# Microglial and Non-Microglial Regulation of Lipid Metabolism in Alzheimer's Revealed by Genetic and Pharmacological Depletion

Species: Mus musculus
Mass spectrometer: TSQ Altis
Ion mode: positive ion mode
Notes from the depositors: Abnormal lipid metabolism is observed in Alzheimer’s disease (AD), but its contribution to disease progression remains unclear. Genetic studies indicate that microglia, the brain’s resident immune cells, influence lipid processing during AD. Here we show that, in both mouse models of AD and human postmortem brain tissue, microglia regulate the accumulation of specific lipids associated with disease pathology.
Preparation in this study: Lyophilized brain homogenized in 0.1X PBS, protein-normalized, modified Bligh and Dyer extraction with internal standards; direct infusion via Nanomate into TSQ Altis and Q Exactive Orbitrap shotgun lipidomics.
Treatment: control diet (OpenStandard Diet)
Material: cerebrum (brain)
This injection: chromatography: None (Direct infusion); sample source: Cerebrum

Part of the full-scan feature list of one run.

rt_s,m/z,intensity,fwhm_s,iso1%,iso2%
336,711.8,4.1e4,9,-,-
336,614.4,3.9e4,28,-,-
336,685.8,3.8e4,7,-,-
336,942.3,2.4e4,6,-,-
337,650.4,7.9e4,6,-,-
337,969.2,6.7e4,6,-,-
337,651.6,6.1e4,8,-,-
337,887.9,6.1e4,10,-,-
337,652.4,5.5e4,3,-,-
337,967.8,5.1e4,13,-,-
337,884.6,4.7e4,18,-,-
337,698.8,4.6e4,6,-,-
337,889.7,4.6e4,16,-,-
337,967.0,3.9e4,4,-,-
337,757.6,1.0e5,3,-,-
337,709.5,9.7e4,6,-,-
337,860.5,9.4e4,10,67,-
337,712.6,9.1e4,6,-,-
337,711.3,8.9e4,6,-,-
337,749.5,7.2e4,4,-,-
337,939.5,7.0e4,3,-,-
337,707.2,6.7e4,6,-,-
337,862.5,6.6e4,3,-,-
337,779.1,6.5e4,15,-,-
337,756.9,5.9e4,6,-,-
337,616.8,5.8e4,6,-,-
337,863.0,5.3e4,6,-,-
337,943.9,5.3e4,5,-,-
337,867.9,3.5e4,18,-,-
337,733.8,2.9e4,4,-,-
337,924.4,2.7e4,10,-,-
337,610.0,2.7e4,8,-,-
337,611.9,2.6e4,5,-,-
337,876.1,1.9e4,6,-,-
337,955.6,1.7e4,10,-,-
337,990.9,1.5e4,6,-,-
338,903.5,8.4e4,6,77,-
338,762.6,7.9e4,5,-,-
338,634.7,6.9e4,4,-,-
338,759.9,5.3e4,12,-,-
338,906.4,5.1e4,16,-,-
338,942.8,5.1e4,10,-,-
338,636.0,4.9e4,4,-,-
338,642.5,4.9e4,8,-,-
338,996.7,4.3e4,13,-,-
338,874.6,4.2e4,22,-,-
338,633.7,3.9e4,7,-,-
338,638.3,3.7e4,12,-,-
338,998.1,3.6e4,5,-,-
338,902.7,3.2e4,10,-,-
338,933.4,3.1e4,18,-,-
338,872.3,2.8e4,10,-,-
339,719.7,8.6e4,4,-,-
339,844.6,7.8e4,6,-,-
339,721.5,7.7e4,4,-,-
339,785.4,7.5e4,10,65,-
339,645.6,7.4e4,6,-,-
339,716.4,6.5e4,5,-,-
339,720.5,6.4e4,3,-,-
339,725.7,5.8e4,10,-,-
339,643.9,5.5e4,5,-,-
339,717.1,4.9e4,9,-,-
339,805.2,4.9e4,16,-,-
339,746.7,4.4e4,3,-,-
339,674.6,4.3e4,14,-,-
339,885.6,3.4e4,30,-,-
339,847.2,3.4e4,14,-,-
339,861.9,3.4e4,14,-,-
339,689.2,3.2e4,7,-,-
339,978.3,2.6e4,11,-,-
339,928.7,2.2e4,4,-,-
340,729.2,9.7e4,6,-,-
340,626.0,9.1e4,7,-,-
340,622.5,7.8e4,4,-,-
340,801.5,6.9e4,11,-,-
340,859.4,6.8e4,6,-,-
340,856.6,6.4e4,3,-,-
340,727.4,6.0e4,6,-,-
340,728.5,5.7e4,10,-,-
340,725.2,5.1e4,9,-,-
340,670.0,4.5e4,8,-,-
340,662.2,4.5e4,6,-,-
340,935.8,4.1e4,9,-,-
340,727.9,4.0e4,9,-,-
340,938.0,3.7e4,5,-,-
340,934.9,3.4e4,20,-,-
340,964.1,3.1e4,7,-,-
340,961.1,2.6e4,9,-,-
341,704.4,1.0e5,3,-,-
341,703.4,1.0e5,9,-,-
341,602.5,1.0e5,4,-,-
341,849.6,9.5e4,8,-,-
341,707.6,9.2e4,3,-,-
341,702.5,9.2e4,5,-,-
341,853.8,8.3e4,4,-,-
341,772.5,7.4e4,3,-,-
341,851.5,6.9e4,6,-,-
341,606.7,5.9e4,5,-,-
341,998.6,4.8e4,5,-,-
341,900.8,4.0e4,6,-,-
341,718.2,3.8e4,4,-,-
341,899.1,3.6e4,6,-,-
341,880.0,3.2e4,16,-,-
341,994.8,3.2e4,6,-,-
341,978.8,2.7e4,10,-,-
341,919.5,7.2e4,3,-,-
341,733.4,7.2e4,7,-,-
341,735.5,6.8e4,14,-,-
341,732.1,6.0e4,4,-,-
341,718.5,5.7e4,8,-,-
341,726.5,4.7e4,9,-,-
341,893.6,3.9e4,8,-,-
341,940.9,3.8e4,6,-,-
341,638.7,3.0e4,12,-,-
341,877.6,2.8e4,19,-,-
341,968.6,2.5e4,5,-,-
341,954.6,2.5e4,21,-,-
341,956.8,2.0e4,18,-,-
342,829.4,1.1e5,7,-,-
342,833.5,1.0e5,9,-,-
342,917.5,9.0e4,5,54,-
342,730.3,7.1e4,6,-,-
342,835.0,6.9e4,12,-,-
342,651.0,6.8e4,9,-,-
342,685.5,5.7e4,5,-,-
342,916.7,5.6e4,3,-,-
342,831.7,5.5e4,5,-,-
342,731.7,5.5e4,6,-,-
342,827.1,5.1e4,7,-,-
342,648.1,4.7e4,4,-,-
342,871.9,4.3e4,7,-,-
342,921.4,4.0e4,4,-,-
342,825.9,3.9e4,12,-,-
342,965.5,3.7e4,4,-,-
342,677.2,3.7e4,18,-,-
342,667.9,3.3e4,8,-,-
342,641.5,2.9e4,4,-,-
342,639.7,2.7e4,22,-,-
342,982.6,2.6e4,13,-,-
342,942.2,2.0e4,5,-,-
343,626.4,8.0e4,6,-,-
343,624.4,7.2e4,3,-,-
343,710.0,6.9e4,8,-,-
343,664.7,6.2e4,6,-,-
343,625.3,5.4e4,9,-,-
343,663.2,5.3e4,8,-,-
343,617.3,5.2e4,3,-,-
343,770.8,5.0e4,6,-,-
343,911.6,4.5e4,8,-,-
343,858.9,4.5e4,3,-,-
343,908.6,3.9e4,3,-,-
343,676.4,3.8e4,12,-,-
343,876.1,3.8e4,6,-,-
343,655.2,3.7e4,14,-,-
343,709.1,3.2e4,4,-,-
343,856.2,2.8e4,5,-,-
343,688.2,2.8e4,14,-,-
343,974.8,2.5e4,14,-,-
343,990.2,2.4e4,3,-,-
344,621.4,9.6e4,3,-,-
344,811.6,9.1e4,10,-,-
344,862.6,7.5e4,5,-,-
344,864.3,6.7e4,3,66,-
344,700.0,4.6e4,14,-,-
344,883.6,4.5e4,6,-,-
344,600.7,4.4e4,23,-,-
344,655.7,4.2e4,14,-,-
344,747.9,3.9e4,8,-,-
344,658.1,3.8e4,6,-,-
344,966.3,3.7e4,10,-,-
344,636.5,3.5e4,20,-,-
344,657.3,3.2e4,11,-,-
344,981.2,3.1e4,4,-,-
344,649.8,2.9e4,10,-,-
344,654.4,2.7e4,12,-,-
345,659.0,7.7e4,6,58,-
345,701.7,7.4e4,3,-,-
345,904.8,6.6e4,6,87,-
345,884.3,5.0e4,11,-,-
345,904.1,4.8e4,2,-,-
345,944.4,4.5e4,10,-,-
345,648.7,3.9e4,12,-,-
345,984.0,3.7e4,7,67,-
345,634.1,3.5e4,6,-,-
345,930.0,3.3e4,7,-,-
345,878.2,3.0e4,10,-,-
345,999.5,2.9e4,5,-,-
345,928.1,1.8e4,6,-,-
345,652.0,1.6e4,7,-,-
345,698.4,9.5e4,6,-,-
345,810.2,8.9e4,3,-,-
345,753.7,5.7e4,7,-,-
345,950.5,5.1e4,5,-,-
345,746.5,5.1e4,11,-,-
345,948.5,4.8e4,5,-,-
345,949.0,4.7e4,7,94,-
345,607.0,4.6e4,5,-,-
345,946.7,4.5e4,6,-,-
345,887.4,4.5e4,6,49,-
345,633.3,3.9e4,25,-,-
345,944.8,3.0e4,11,-,-
345,829.0,2.2e4,6,-,-
346,842.5,1.0e5,3,-,-
346,846.7,7.9e4,3,-,-
346,845.7,7.5e4,9,-,-
346,673.9,7.3e4,8,-,-
346,990.5,6.9e4,6,64,-
346,989.3,6.7e4,5,-,-
346,801.9,5.5e4,6,-,-
346,675.4,5.2e4,10,-,-
346,752.3,4.6e4,14,-,-
346,901.6,4.4e4,10,-,-
346,957.5,4.3e4,4,-,-
346,966.6,4.1e4,5,-,-
346,987.6,3.8e4,5,-,-
346,979.7,2.9e4,22,-,-
346,937.7,2.7e4,11,-,-
346,994.0,2.4e4,15,-,-
346,955.8,2.3e4,10,-,-
347,699.4,9.7e4,7,-,-
347,863.7,9.5e4,3,-,-
347,696.5,9.2e4,3,-,-
347,700.5,8.8e4,4,-,-
347,763.5,8.7e4,7,-,-
347,762.5,8.1e4,6,-,-
347,913.3,7.2e4,4,-,-
347,761.0,6.8e4,6,-,-
347,747.5,5.6e4,8,-,-
347,834.2,5.6e4,5,-,-
347,908.9,5.0e4,2,-,-
347,909.7,4.8e4,6,-,-
347,836.9,4.7e4,14,-,-
347,850.0,3.9e4,3,-,-
347,776.2,3.9e4,5,-,-
347,907.9,3.3e4,12,-,-
347,996.0,3.2e4,4,-,-
347,954.4,2.8e4,5,-,-
348,807.5,1.1e5,3,-,-
348,606.4,6.9e4,3,-,-
348,899.6,6.7e4,8,-,-
348,786.7,6.3e4,14,-,-
348,880.8,6.1e4,3,-,-
348,678.5,5.7e4,4,-,-
348,675.8,4.7e4,3,-,-
348,719.4,4.6e4,8,-,-
348,943.3,4.3e4,11,-,-
348,835.8,4.2e4,8,-,-
348,678.0,4.0e4,7,-,-
348,897.9,3.9e4,10,-,-
348,879.6,3.4e4,6,-,-
348,759.0,3.3e4,6,-,-
348,969.8,3.0e4,7,-,-
348,809.2,2.9e4,7,-,-
348,918.5,2.8e4,7,-,-
348,953.4,2.4e4,8,-,-
348,960.1,2.0e4,9,-,-
349,674.2,1.1e5,3,-,-
349,669.5,6.5e4,4,-,-
349,672.4,5.5e4,10,-,-
349,823.1,5.3e4,3,-,-
349,823.8,4.8e4,13,-,-
349,671.1,4.6e4,14,-,-
349,894.7,4.5e4,3,-,-
349,992.3,4.0e4,6,-,-
349,610.5,3.8e4,14,-,-
349,982.3,3.1e4,6,-,-
349,637.9,3.0e4,3,-,-
349,928.5,2.8e4,6,-,-
349,736.2,2.7e4,10,-,-
349,977.1,1.7e4,5,-,-
349,642.8,1.7e4,6,-,-
349,864.6,9.9e4,4,60,-
349,629.5,9.5e4,4,58,-
349,625.2,9.3e4,5,-,-
349,626.2,8.6e4,4,-,-
349,734.7,5.0e4,5,-,-
349,669.1,3.3e4,8,-,-
349,628.7,2.6e4,6,-,-
349,875.8,2.4e4,13,-,-
349,846.1,2.1e4,7,-,-
349,978.1,1.9e4,8,-,-
350,611.5,1.1e5,6,-,-
350,609.1,9.4e4,6,-,-
350,777.5,8.7e4,3,-,-
350,778.4,8.5e4,7,61,-
350,686.7,8.4e4,5,-,-
350,608.2,8.1e4,5,-,-
350,685.0,7.7e4,3,-,-
350,920.9,6.8e4,4,-,-
350,750.7,6.5e4,15,-,-
350,688.6,6.4e4,4,-,-
350,689.7,6.2e4,6,-,-
350,920.2,6.1e4,5,-,-
350,774.8,5.8e4,5,-,-
350,924.8,5.7e4,7,-,-
350,924.0,5.5e4,5,-,-
350,867.3,5.4e4,5,-,-
350,925.5,5.4e4,4,49,-
350,923.3,5.2e4,4,-,-
350,605.0,4.9e4,6,-,-
350,798.9,4.9e4,9,-,-
350,790.2,4.9e4,6,-,-
350,703.7,3.4e4,7,-,-
350,772.0,3.3e4,10,-,-
350,727.3,3.1e4,6,-,-
350,971.8,2.6e4,9,-,-
350,656.1,2.6e4,8,-,-
350,644.7,2.4e4,6,-,-
350,882.2,1.8e4,5,-,-
350,890.3,1.6e4,4,-,-
350,997.8,1.6e4,5,-,-
351,708.3,1.0e5,7,53,-
351,707.6,9.8e4,4,-,-
351,947.1,6.0e4,4,55,-
351,858.6,6.0e4,9,83,-
351,944.2,3.7e4,3,-,-
351,893.8,3.4e4,2,-,-
351,979.2,3.3e4,14,-,-
351,630.1,3.0e4,5,58,-
351,892.2,2.3e4,4,-,-
351,636.1,1.5e4,4,-,-
351,959.3,1.1e4,6,-,-
352,604.4,9.9e4,3,-,-
352,605.5,9.8e4,3,-,-
352,707.0,9.8e4,6,-,-
352,825.4,6.6e4,6,-,-
352,918.8,5.3e4,6,-,-
352,874.3,4.6e4,7,-,-
352,987.9,4.5e4,6,84,-
352,701.5,4.3e4,4,-,-
352,730.1,3.6e4,7,-,-
352,809.5,3.6e4,5,-,-
352,929.6,3.1e4,5,-,-
352,831.2,2.9e4,6,-,-
352,872.8,2.9e4,18,-,-
353,694.0,9.3e4,7,-,-
353,695.5,8.3e4,3,-,-
353,909.5,7.6e4,4,-,-
353,985.4,5.1e4,4,-,-
353,619.5,4.3e4,4,-,-
353,728.0,3.8e4,2,-,-
353,715.0,3.2e4,11,-,-
353,911.0,2.8e4,4,-,-
353,986.9,2.1e4,6,-,-
353,838.2,1.5e4,6,-,-
354,648.9,8.7e4,6,37,-
354,973.9,5.8e4,6,-,-
354,975.9,5.4e4,3,68,-
354,907.3,3.1e4,26,-,-
354,842.0,4.8e4,4,-,-
365,958.4,1.1e5,10,-,-
365,927.2,7.3e4,12,-,-
367,939.0,1.1e5,10,-,-
407,722.3,1.0e5,4,-,-
407,874.5,7.2e4,3,-,-
408,892.3,8.9e4,4,-,-
408,887.6,8.6e4,3,59,-
408,713.2,8.4e4,3,-,-
408,819.4,8.2e4,5,-,-
408,882.3,3.7e4,4,-,-
409,720.6,9.6e4,4,-,-
409,868.3,3.8e4,4,-,-
